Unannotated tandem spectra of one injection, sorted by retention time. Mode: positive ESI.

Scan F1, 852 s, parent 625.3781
Peak m/z	Abundance [%]
185.0292	97
283.9985	100
287.1366	76
306.7736	83
321.2226	72
322.2401	64
323.2318	83
325.2125	69
337.1434	93
356.9191	62
362.1234	74
387.2122	60
444.6868	98
522.7952	79
527.1824	76
563.2753	64
590.2523	81
597.3237	78

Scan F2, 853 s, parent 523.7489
Peak m/z	Abundance [%]
121.0987	54
237.1314	39
272.8038	34
284.1125	38
315.1974	65
337.1836	34
362.6728	44
363.2150	37
369.6578	53
379.6745	40
384.1789	41
385.2212	40
391.1545	47
418.2016	39
435.1728	41
454.7409	38
463.2124	55
465.1391	36
466.2988	36
475.7156	42
484.2762	100
484.7838	44
485.2697	41
513.2593	41
514.3196	41
520.4996	37
520.7532	99
521.2645	40

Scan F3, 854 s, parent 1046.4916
Peak m/z	Abundance [%]
352.1296	13
433.1945	12
468.3297	12
505.2329	12
516.1584	13
537.4229	12
559.3566	12
561.1232	12
605.2939	16
614.2934	12
634.4401	15
674.0026	12
714.8254	13
735.3792	19
745.7571	13
776.3755	17
803.4091	18
896.5494	13
908.5685	13
974.4902	100
975.4910	58
976.5045	20
977.5276	12
978.4783	17
984.0421	12
1041.5034	13
1043.4760	15
1044.5797	16

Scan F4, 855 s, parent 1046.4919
Peak m/z	Abundance [%]
226.9509	5
419.1386	5
469.2091	5
489.9471	5
544.2553	6
632.2900	6
633.3080	6
691.8279	5
704.3174	5
741.3615	6
758.3610	5
776.3746	5
795.8103	5
803.3915	9
813.3571	5
900.6191	5
934.4810	5
941.3102	5
956.3865	5
974.4874	46
975.4870	31
976.4954	16
977.4845	7
1042.5105	5
1043.5007	5
1044.1106	6
1044.5685	7
1046.5054	100

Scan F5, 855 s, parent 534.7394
Peak m/z	Abundance [%]
266.1225	36
268.0775	33
270.2816	43
273.0769	45
312.2293	35
316.1878	36
341.1206	38
342.1139	43
391.2138	32
418.1734	32
427.1676	32
433.2002	35
434.1895	36
443.7307	38
493.0669	33
495.3102	40
495.7311	36
498.2559	32
499.2694	34
515.3022	45
517.2446	36
521.1676	35
521.2449	38
524.7316	40
531.2401	35
531.7394	36
532.2296	100
532.7380	40

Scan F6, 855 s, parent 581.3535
Peak m/z	Abundance [%]
185.9836	72
195.9535	80
199.0865	74
243.1208	64
245.1364	64
294.9431	84
366.7516	74
376.9725	59
377.2044	74
390.4268	85
443.2193	64
451.2208	72
488.3228	71
492.5278	59
497.2301	64
506.7062	66
512.2824	100
513.2958	67
524.0844	72
535.2450	71
535.7542	67
542.6221	57
546.2817	62
553.9378	84

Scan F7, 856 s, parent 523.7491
Peak m/z	Abundance [%]
109.0646	43
144.1001	44
179.1064	77
206.0467	43
207.0336	40
228.0439	39
250.2394	43
315.1803	40
315.2368	44
371.1677	43
384.2107	40
392.2213	46
405.2164	82
435.2191	40
454.2536	46
461.7163	43
462.2339	44
477.2153	45
482.3117	45
484.2671	100
484.7743	49
485.2361	56
485.2786	67
485.7813	42
486.2758	51
493.8057	59
520.7627	51
521.2646	82

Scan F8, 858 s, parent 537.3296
Peak m/z	Abundance [%]
155.0722	42
169.1956	46
213.1522	44
215.0891	37
235.1404	41
239.1618	55
241.1019	37
244.1401	34
270.2798	36
277.1673	37
303.6928	33
307.8659	47
323.2057	34
332.2496	34
339.8204	47
400.7151	41
401.3090	36
427.1716	44
433.2029	37
437.7177	40
460.2201	37
462.2377	38
498.2469	36
503.0121	37
534.7565	79
534.8514	34
535.1138	37
535.2523	100

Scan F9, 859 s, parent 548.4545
Peak m/z	Abundance [%]
50.9300	7
108.8836	7
123.0382	8
124.1624	7
129.1190	7
139.1495	7
183.0796	9
202.8475	11
219.1725	87
226.2526	8
253.7715	8
259.1647	10
270.2780	100
271.2824	26
272.2813	11
286.2805	8
288.2926	16
289.2992	8
302.2099	7
307.2270	7
357.8522	8
420.1944	7
493.4069	7
509.0294	8
518.0775	10
528.3073	8
545.5512	8
546.2581	7

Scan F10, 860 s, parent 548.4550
Peak m/z	Abundance [%]
47.0618	8
214.2524	8
219.1732	65
220.1776	7
225.1138	8
226.2650	8
246.0912	7
247.8898	8
248.7461	7
256.0887	6
267.9019	6
268.9356	6
270.2781	100
271.2319	8
271.2805	14
272.2654	9
285.2428	15
287.2552	7
314.8941	8
381.8463	7
444.7968	8
461.7163	9
481.7786	8
501.8171	7
510.1401	7
519.9148	7
527.9913	7
538.6611	8

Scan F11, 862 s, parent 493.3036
Peak m/z	Abundance [%]
70.0668	42
123.1180	42
139.0821	41
147.0758	55
155.0849	45
164.0345	47
165.0379	43
181.1013	42
186.0925	44
208.1148	50
209.0951	44
267.0849	41
273.7652	56
280.1815	41
290.1570	41
303.1698	41
328.2101	44
348.2381	47
353.3034	77
355.2833	100
375.1744	45
398.0746	46
432.2664	46
434.2773	63
448.2585	47
476.2812	42
476.3184	59
491.2867	54

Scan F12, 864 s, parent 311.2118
Peak m/z	Abundance [%]
149.1345	48
173.0753	44
174.0875	35
175.0711	42
181.0816	43
209.1121	40
214.1998	46
235.1192	35
236.9355	35
253.2805	35
265.8629	35
271.1432	45
272.8720	41
277.8904	42
285.8702	35
291.1747	34
300.2170	40
301.7053	31
309.1317	100
309.1826	40
309.2086	34
309.2576	37

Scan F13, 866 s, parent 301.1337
Peak m/z	Abundance [%]
53.9364	45
115.1099	57
121.1002	82
127.9077	56
135.0714	66
135.1210	55
137.0914	55
139.1147	64
148.1519	46
169.1209	44
183.1771	40
185.8890	55
195.8843	45
209.1885	45
219.9507	43
240.2286	43
245.1966	100
247.0885	52
252.8820	51
259.1206	42
264.7125	46
271.9932	49
275.8970	53
283.2283	46
287.0902	52
297.8976	40
299.1700	39
299.2604	46

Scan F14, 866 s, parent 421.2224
Peak m/z	Abundance [%]
109.0980	51
218.9364	54
219.1368	76
221.0496	55
244.8503	55
263.2282	63
284.0861	41
285.0938	61
292.1133	65
301.1238	39
321.1450	100
334.2524	44
337.2759	56
364.1992	54
374.3038	55
392.3847	49
418.2679	62
419.1788	96

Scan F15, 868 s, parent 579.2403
Peak m/z	Abundance [%]
69.0643	7
81.8688	8
123.0432	7
126.0352	9
213.0979	9
226.9458	6
250.2622	8
283.0183	24
294.9134	7
297.1085	6
297.2367	12
300.1671	15
301.1410	100
302.0590	7
302.1430	8
303.1419	7
320.8746	7
328.2901	7
363.1446	10
365.2679	7
385.0511	8
421.2373	7
442.8481	7
453.2332	8
512.2927	7
535.2772	8
543.3709	7
553.6121	10

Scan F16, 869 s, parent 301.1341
Peak m/z	Abundance [%]
79.0143	33
82.0633	24
97.1042	23
97.9790	22
129.0606	24
136.9260	24
174.8950	25
185.0460	22
191.1772	77
209.1945	21
210.1932	20
212.2384	24
227.9600	29
241.9221	20
242.1203	22
245.0746	42
245.1843	97
253.1099	20
267.1696	23
274.0322	28
280.2483	21
299.1602	100

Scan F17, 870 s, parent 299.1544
Peak m/z	Abundance [%]
111.0774	57
118.9725	48
120.0474	49
120.8863	51
121.1008	48
147.1236	53
149.1319	52
150.1350	60
151.1170	71
154.0797	77
158.9502	81
171.1037	54
189.1728	61
191.1723	87
192.1796	57
209.1947	60
239.1660	52
247.1033	60
255.0572	62
257.2520	100
258.8923	57
261.2612	53
271.7659	58
281.2379	51
283.2509	55
296.2157	58
297.1277	61
297.2393	81

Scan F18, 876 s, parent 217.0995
Peak m/z	Abundance [%]
105.0713	12
130.0777	6
134.9070	6
135.0827	5
136.1048	7
172.9366	7
176.9486	7
180.8835	6
184.8508	6
196.1264	7
215.1447	5
217.1026	100

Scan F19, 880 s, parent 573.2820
Peak m/z	Abundance [%]
119.9556	37
143.9491	51
144.1071	36
169.9416	35
226.9566	52
278.9190	37
284.1019	37
318.3354	62
352.1509	37
370.9478	36
392.1581	45
395.2069	47
436.9924	39
489.2543	39
492.7072	46
494.2994	36
515.9086	35
522.4302	39
523.3359	35
523.7561	100
524.2333	41
533.2436	45
534.2587	46
546.7455	46
564.2760	35
570.3013	68
570.7745	36
571.2945	35

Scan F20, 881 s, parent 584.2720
Peak m/z	Abundance [%]
144.1020	8
196.1843	10
227.9469	11
233.2148	8
234.0636	8
247.0748	9
259.0841	9
270.2772	17
271.2805	8
287.0247	9
331.0743	11
335.1102	8
356.9108	8
365.1895	8
373.1477	9
400.1685	8
402.1577	8
444.8412	9
498.7478	9
530.3741	8
531.3942	8
539.2505	8
581.2668	8
581.2853	11
581.4014	9
581.7767	10
582.0782	9
584.2802	100

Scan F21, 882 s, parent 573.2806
Peak m/z	Abundance [%]
51.9651	33
128.9541	36
150.1303	37
158.9630	48
163.0645	40
265.1429	42
321.1386	43
335.1148	37
340.3051	48
360.3193	46
402.2987	36
435.2169	42
436.6817	43
438.2845	36
453.7529	42
457.8493	36
482.2152	49
498.1717	42
507.7957	46
524.2440	53
526.2557	37
531.2306	37
532.9937	43
533.2571	100
542.9670	42
563.3089	35
570.2899	43
570.7733	35

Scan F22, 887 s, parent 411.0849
Peak m/z	Abundance [%]
105.0793	89
108.9709	100
122.0687	81
164.0953	91
188.9785	74
233.2152	83
257.2041	81
258.7963	76
264.0871	78
276.0978	76
301.1415	65
309.7474	74
344.0933	81
353.3781	70
355.0338	80
365.2547	72
371.1547	83
378.2523	72
396.4193	81
397.2956	78

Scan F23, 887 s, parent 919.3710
Peak m/z	Abundance [%]
140.0478	12
176.9925	16
203.0488	8
226.9586	8
233.9757	9
299.2552	9
339.0464	10
357.0544	100
359.0610	24
439.1886	9
499.3089	10
501.0940	9
516.6603	9
519.1027	22
520.1225	16
592.8371	11
604.3343	14
606.1412	11
626.2695	10
641.2059	11
655.1155	10
718.3523	9
757.3378	60
758.3346	18
789.9772	11
813.6515	12
831.0772	8
831.4846	10

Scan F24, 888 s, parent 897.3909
Peak m/z	Abundance [%]
70.9810	5
95.0845	4
98.9840	8
145.0475	4
145.9046	4
173.0204	32
206.9988	5
221.2271	5
226.9531	5
231.1528	6
244.2332	5
253.8729	5
261.0365	34
263.0466	4
313.2689	6
335.0720	100
336.0783	7
337.0812	4
359.9939	5
384.2864	8
401.2895	11
402.2978	5
419.2075	5
498.1354	5
557.4844	5
735.3514	18
736.3607	7
848.1020	5

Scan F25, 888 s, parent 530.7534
Peak m/z	Abundance [%]
158.1165	48
162.0518	56
171.0647	53
188.0330	42
219.1832	47
237.0792	43
269.0917	58
272.0481	37
279.7411	40
298.1063	41
338.3284	43
344.1635	44
378.8410	43
388.1212	47
392.7227	52
414.1613	44
421.1944	42
478.7156	51
479.4126	42
482.7480	46
494.7783	42
500.7777	39
520.2723	41
527.7399	43
527.7709	100
528.0829	44
528.1835	53
528.2613	47

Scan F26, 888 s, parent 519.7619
Peak m/z	Abundance [%]
51.9735	10
144.0950	10
158.1186	100
161.0575	8
163.1507	10
172.0945	9
186.1132	14
214.0480	8
245.7750	8
312.1389	9
329.1941	12
329.2238	11
355.3564	9
357.1671	12
366.1987	9
435.0937	9
460.7701	20
461.2497	10
464.1264	8
475.2641	21
477.7733	18
483.2371	16
486.2880	9
517.2672	26
517.3188	15
517.3876	11
517.7648	9
519.7686	29

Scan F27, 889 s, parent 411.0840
Peak m/z	Abundance [%]
145.9122	85
194.1303	63
199.8374	69
200.9475	100
212.0150	63
225.8253	54
227.0563	66
228.1673	54
235.2171	67
235.7914	58
251.9048	66
277.0916	70
278.7009	72
279.8018	61
301.8474	58
306.9696	73
313.1343	64
319.0439	64
328.3580	57
336.0195	75
351.2234	67
353.2855	58
355.0010	55
368.0188	57
371.3253	61
388.6558	63
397.8483	69
409.2343	82

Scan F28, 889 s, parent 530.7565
Peak m/z	Abundance [%]
105.0694	66
158.1136	64
226.9423	55
246.9570	100
257.9523	57
275.1667	67
301.1406	69
329.1880	55
332.0652	72
343.1645	70
346.1428	55
354.2851	78
369.1805	60
370.2330	61
389.6610	57
390.2348	60
393.1972	57
423.2037	66
436.8612	58
447.0122	55
470.2539	55
476.2378	66
510.2573	57
515.2632	63
520.2709	58
526.6628	61
527.7501	78
528.7753	67

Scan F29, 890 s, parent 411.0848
Peak m/z	Abundance [%]
45.0425	75
96.9295	60
110.8762	68
111.8487	62
149.0420	66
177.7808	62
180.1800	63
225.0388	69
227.9174	81
228.0556	76
262.8208	66
269.2454	81
269.7159	76
272.3110	63
278.8532	74
280.8443	66
299.2278	85
304.9115	68
305.2348	100
308.7396	72
338.1749	65
351.2451	69
354.1607	62
356.8327	68
380.9633	96
389.3027	69
395.2712	62
400.1017	66

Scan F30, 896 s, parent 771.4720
Peak m/z	Abundance [%]
158.9678	75
161.0954	74
297.1379	100
302.1405	83
386.8674	74
423.7472	70
441.2808	77
498.8908	87
501.2899	68
768.4789	75

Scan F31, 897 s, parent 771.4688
Peak m/z	Abundance [%]
158.9653	69
249.2198	62
295.3325	74
338.2515	69
347.1646	62
362.9228	81
371.0941	60
373.1867	72
430.8981	78
459.9123	78
498.8966	47
517.2802	66
583.0015	71
601.2995	93
621.7498	66
649.9497	66
658.3442	74
685.3883	90
754.7140	69
765.1389	100
767.5164	71
768.5838	71
769.0198	81

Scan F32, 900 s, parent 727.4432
Peak m/z	Abundance [%]
127.0355	86
184.0736	54
218.9300	70
220.9520	75
297.2514	82
307.2306	73
311.3716	73
366.1038	68
397.2086	71
409.1742	70
431.9279	73
442.8673	66
527.0958	95
538.2123	100
575.1423	86
583.2135	63
587.5042	82
619.7767	77
629.6416	73
669.1697	66
724.5117	70
725.1713	54
725.5137	68
725.5620	64

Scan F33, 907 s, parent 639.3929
Peak m/z	Abundance [%]
110.0269	4
122.9588	4
170.0900	4
184.0478	4
215.0978	4
254.1395	5
274.1321	4
279.9811	4
284.9486	4
289.1166	4
323.2021	7
324.9327	4
325.2333	36
326.2419	9
336.9463	4
337.1692	4
337.2338	100
338.2393	18
339.2421	4
341.2088	4
347.1575	5
378.7599	5
431.4565	4
448.2577	4
513.2676	4
519.9006	4
531.1478	4
542.2789	4

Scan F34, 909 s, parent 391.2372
Peak m/z	Abundance [%]
149.0470	82
172.1104	75
205.1048	74
213.0390	61
223.0726	91
227.0439	98
279.9679	68
296.3326	70
309.8914	63
313.1620	70
352.1934	84
375.2780	88
388.1453	68
389.2260	100

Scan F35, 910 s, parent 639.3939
Peak m/z	Abundance [%]
160.9694	33
163.1485	30
188.0606	34
199.0957	35
210.8918	30
243.1307	34
282.2874	31
289.1608	42
318.2761	33
325.2240	52
326.2403	34
337.2375	57
338.2466	46
339.2322	30
376.7255	30
391.1905	46
419.2163	39
454.3851	32
498.4607	31
500.0617	30
553.3090	100
562.6526	32
572.4634	42
605.5348	34
624.5035	30
624.5433	33
625.3146	32
635.4190	30

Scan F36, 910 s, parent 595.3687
Peak m/z	Abundance [%]
142.0587	40
170.0953	41
171.0601	36
199.1007	37
235.0155	33
240.2282	38
243.1152	41
276.1115	35
279.7383	36
309.0547	33
337.2283	36
338.2302	39
347.1838	34
351.0366	33
375.1926	44
377.1854	37
444.3098	34
498.1452	36
500.6004	37
508.5363	42
509.2740	100
510.2819	34
519.8148	42
540.8713	38
563.1769	35
577.9291	37
592.4506	37
593.4012	34

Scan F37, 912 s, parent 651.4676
Peak m/z	Abundance [%]
173.0754	8
174.0824	6
197.9845	6
216.9205	11
264.7510	6
308.8833	6
327.2910	8
334.7253	6
337.2343	100
338.2407	32
339.2367	10
340.3567	8
380.9211	6
482.3029	6
507.4148	8
537.2760	7
556.6774	8
571.0641	6
595.2007	6
597.0620	7
608.2611	6
609.2285	8
647.5784	6
648.9416	10
649.3879	6
649.4565	8

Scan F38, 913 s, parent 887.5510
Peak m/z	Abundance [%]
266.9704	18
268.9383	16
300.2614	15
324.0612	17
337.2425	16
338.2333	16
351.0397	17
371.1594	19
405.1278	18
524.4551	15
533.5538	15
555.1840	16
555.2169	17
562.1844	19
633.1021	16
645.3447	100
646.3470	44
649.1990	16
661.3148	17
733.0275	15
787.4374	17
787.9346	15
794.6533	15
801.0513	17
823.6232	16
854.1818	15
883.0953	16
885.0394	21

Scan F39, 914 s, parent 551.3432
Peak m/z	Abundance [%]
112.0530	31
142.0629	15
153.0243	16
155.0650	14
156.0752	14
172.0634	14
184.0965	14
264.0938	14
271.1578	16
287.1470	25
288.1530	23
289.8516	13
331.1718	15
401.9474	15
404.1892	17
425.2184	34
465.2465	100
467.1076	16
479.2680	15
490.7538	14
496.2809	14
514.6767	17
522.2452	15
525.4767	16
526.2967	14
530.7169	14
549.2912	15
549.4770	15

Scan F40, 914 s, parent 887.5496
Peak m/z	Abundance [%]
131.9892	9
299.2484	19
359.2772	9
366.1002	11
417.1403	10
460.1434	10
476.3240	12
494.2964	10
497.2386	10
543.7912	15
556.0573	9
559.7604	10
569.3955	9
582.4450	9
586.9547	9
592.8378	9
617.4849	9
645.3486	100
645.7154	12
646.3533	19
647.3392	15
647.4564	9
686.1490	16
701.7000	9
706.8236	10
812.1486	10
869.4918	10
884.9901	9

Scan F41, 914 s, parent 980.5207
Peak m/z	Abundance [%]
158.9630	37
430.9070	45
437.0727	44
465.2253	48
535.2798	35
553.7739	38
592.3124	53
610.2018	43
611.3486	58
613.3372	35
695.3086	36
702.8552	45
714.4695	35
760.3960	35
781.4106	100
782.4056	35
784.3917	44
791.7281	37
881.4620	72
881.6951	43
882.4510	57
882.5003	54
884.5283	36
886.9392	37
897.7664	42
904.3924	36
919.2255	42
960.5428	45

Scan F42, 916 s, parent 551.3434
Peak m/z	Abundance [%]
157.9808	36
171.0634	55
182.9264	39
200.0989	49
206.9476	46
215.0892	36
227.1160	40
262.1053	43
273.1331	37
276.1545	38
287.1449	100
288.1510	42
303.1462	63
313.2749	40
316.1739	37
318.9014	41
339.0396	39
416.1127	36
444.3056	43
465.2511	53
466.2333	52
467.2584	42
468.4251	41
489.2824	45
509.3220	36
521.7861	39
530.4191	46
548.8144	40

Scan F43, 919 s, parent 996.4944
Peak m/z	Abundance [%]
198.9767	39
226.9543	30
234.0777	31
272.3107	34
299.0485	37
299.2585	37
347.7729	29
388.8469	30
433.1918	23
437.2343	35
542.2395	44
632.3232	86
632.9415	28
644.2534	27
684.2983	28
686.4556	35
745.0610	41
763.2020	30
763.4077	19
788.5377	33
789.4043	40
803.3981	50
887.5577	28
899.5131	30
905.8999	28
930.8469	31
994.4206	27
996.5090	100

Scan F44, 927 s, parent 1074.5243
Peak m/z	Abundance [%]
226.9419	10
268.9778	9
341.2051	10
351.1706	7
433.1823	8
554.2283	9
587.1812	8
633.3331	7
768.4468	9
793.2071	9
796.7988	7
803.4009	10
828.4177	8
872.3111	8
878.7128	8
887.5693	8
888.5680	9
908.6411	7
972.7864	8
1002.3904	8
1002.5220	100
1003.5289	35
1004.5261	22
1005.5527	8
1070.5529	8
1071.4908	7
1072.5096	9
1074.5380	79

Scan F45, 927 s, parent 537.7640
Peak m/z	Abundance [%]
109.1046	7
136.8186	8
165.1348	6
165.1706	7
168.0687	6
171.0128	7
197.1143	6
222.1104	6
224.2036	6
232.9906	9
287.2177	6
288.7106	9
299.2562	100
300.2637	15
317.2563	7
369.4208	6
409.2146	6
415.2723	6
439.2683	7
442.4109	7
476.7540	7
495.2836	6
497.7318	6
502.6774	7
514.1664	7
523.4691	40
524.4679	13
535.2798	13

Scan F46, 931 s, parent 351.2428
Peak m/z	Abundance [%]
104.0658	8
121.0988	7
143.8612	8
154.1911	6
166.0005	6
168.1333	6
171.0024	6
172.0008	6
184.9915	6
198.9995	5
202.8818	7
213.8212	6
218.2269	7
250.1228	7
250.8851	7
289.1133	7
295.2167	6
305.8125	7
310.8803	7
311.7196	6
312.1380	5
313.1551	7
316.9423	7
318.2867	6
330.1453	7
330.1706	8
331.1913	5
349.1809	100

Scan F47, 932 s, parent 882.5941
Peak m/z	Abundance [%]
97.0256	13
158.9630	10
159.0634	13
204.1112	11
211.1462	11
219.0804	12
226.2319	10
261.2455	9
271.9960	13
299.2554	17
300.2623	12
347.0905	11
405.1256	11
446.8178	10
523.4708	18
531.9741	11
542.4832	10
548.7550	10
570.3745	10
570.8784	10
645.3423	100
646.3422	32
725.5156	15
726.5093	10
747.6017	10
796.7429	11
832.8466	10
872.0762	12

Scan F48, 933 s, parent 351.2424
Peak m/z	Abundance [%]
119.0812	9
128.0088	11
145.1005	10
173.0098	9
187.0247	10
190.0666	8
217.0435	8
246.2534	9
271.1071	9
274.0614	10
289.1172	7
290.3330	7
295.9113	8
307.1331	8
307.1586	9
320.9234	8
338.6768	6
348.7281	7
348.8694	6
349.1816	100

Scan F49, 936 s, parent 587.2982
Peak m/z	Abundance [%]
66.0524	65
204.1568	88
212.0845	100
349.1820	73
366.0167	70
371.1486	67
384.1795	85
393.2241	83
435.7134	63
456.2369	68
477.4936	63
491.7335	67
520.2600	68
538.2869	100
539.7703	72
540.2698	70
547.2457	62
554.8146	72
568.2994	62
582.3068	92
584.2982	100
584.8641	65
585.3311	65
585.3649	62

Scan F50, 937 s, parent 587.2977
Peak m/z	Abundance [%]
88.9769	69
133.0887	65
203.1450	66
226.9504	55
228.0882	54
263.1948	50
268.2040	49
297.2405	68
312.2004	54
343.2221	58
351.2444	54
362.9262	51
387.2077	86
421.1919	51
488.2425	80
515.2400	68
521.2573	69
537.7651	68
538.2675	53
538.7933	58
550.2699	68
553.3230	58
565.7950	73
568.4304	69
576.8304	100
582.2957	69
585.2378	51
585.4160	64

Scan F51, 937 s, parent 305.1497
Peak m/z	Abundance [%]
110.1058	93
129.9887	73
149.9812	68
178.8196	75
211.1977	80
233.9907	86
239.9561	89
263.2012	84
264.7826	100
296.2325	71

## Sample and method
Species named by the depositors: Microbial and fungal isolates from lichen
Mass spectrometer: maXis
Material: agar culture extract
Dataset: Lichen isolates
